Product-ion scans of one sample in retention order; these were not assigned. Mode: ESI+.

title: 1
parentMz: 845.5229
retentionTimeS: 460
mz_values: [89.058, 133.082, 177.107, 307.255, 308.258, 842.487, 843.000, 843.512]
intensity_values: [11, 23, 13, 100, 23, 6, 9, 6]

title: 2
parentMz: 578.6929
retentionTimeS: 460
mz_values: [89.058, 133.082, 177.107, 307.255, 308.258, 575.399, 576.402]
intensity_values: [9, 12, 5, 32, 7, 100, 51]

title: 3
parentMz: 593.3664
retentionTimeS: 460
mz_values: [81.069, 87.042, 89.058, 95.084, 102.065, 109.098, 123.114, 124.078, 133.082, 144.074, 177.107, 307.255, 308.258, 309.266, 410.339, 590.417, 591.377, 591.418]
intensity_values: [5, 4, 28, 8, 9, 6, 4, 11, 40, 6, 16, 100, 23, 5, 5, 37, 10, 11]

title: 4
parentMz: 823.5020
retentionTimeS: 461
mz_values: [89.059, 133.084, 144.075, 177.109, 307.258, 308.261, 820.482, 820.993, 821.501, 823.491]
intensity_values: [6, 12, 2, 6, 54, 12, 4, 5, 3, 100]

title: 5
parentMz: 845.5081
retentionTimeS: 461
mz_values: [89.059, 133.084, 144.075, 166.087, 177.109, 307.258, 308.261, 309.265, 842.496, 843.011, 843.518, 845.504]
intensity_values: [5, 10, 3, 2, 5, 46, 11, 2, 4, 5, 4, 100]

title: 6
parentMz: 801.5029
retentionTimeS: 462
mz_values: [89.059, 133.084, 177.109, 307.258, 308.261, 798.470, 798.981, 799.490]
intensity_values: [11, 22, 11, 100, 23, 6, 7, 4]

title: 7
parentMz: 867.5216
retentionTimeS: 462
mz_values: [89.059, 133.083, 144.074, 166.087, 177.109, 188.100, 307.257, 308.261, 511.200, 512.204, 864.507, 865.027, 865.532, 867.516]
intensity_values: [5, 9, 3, 3, 5, 2, 43, 9, 5, 2, 3, 5, 4, 100]

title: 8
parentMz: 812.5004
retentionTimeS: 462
mz_values: [89.059, 133.084, 144.074, 166.088, 177.108, 307.258, 308.260, 309.266, 809.466, 809.545, 809.968, 810.468, 810.551]
intensity_values: [12, 22, 6, 5, 12, 100, 21, 5, 8, 11, 7, 5, 7]

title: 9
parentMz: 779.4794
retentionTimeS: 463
mz_values: [89.060, 133.084, 144.076, 177.110, 307.259, 308.263, 776.463, 776.972, 779.470]
intensity_values: [6, 10, 2, 4, 47, 10, 2, 3, 100]

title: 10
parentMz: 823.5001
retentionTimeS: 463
mz_values: [89.059, 133.084, 144.076, 166.088, 177.109, 307.259, 308.263, 820.487, 821.007, 821.509, 823.496]
intensity_values: [4, 8, 2, 2, 5, 40, 9, 2, 3, 2, 100]

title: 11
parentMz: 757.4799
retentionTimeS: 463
mz_values: [89.059, 133.085, 177.110, 307.259, 308.263, 754.449, 754.955]
intensity_values: [11, 21, 10, 100, 22, 6, 5]

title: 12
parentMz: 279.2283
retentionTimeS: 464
mz_values: [67.056, 79.054, 81.070, 82.073, 83.084, 91.055, 93.070, 95.051, 95.085, 96.088, 105.068, 107.085, 109.100, 117.069, 119.087, 121.100, 123.116, 131.083, 135.118, 137.130, 145.097, 147.114, 149.021, 149.118, 159.116, 173.132, 187.145, 279.225]
intensity_values: [30, 24, 100, 10, 7, 9, 19, 6, 96, 8, 11, 28, 70, 7, 10, 23, 34, 15, 17, 11, 18, 6, 7, 6, 10, 13, 7, 8]

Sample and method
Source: Homo sapiens
Instrument: maXis
Preparation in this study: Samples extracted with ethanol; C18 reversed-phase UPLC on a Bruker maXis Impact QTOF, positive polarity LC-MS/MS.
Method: C18 RP-UPLC maXis Impact positive mode
Material: feces
Clinical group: healthy late preterm infant
Keywords: SEED, untargeted metabolomics, skin, fecal, oral
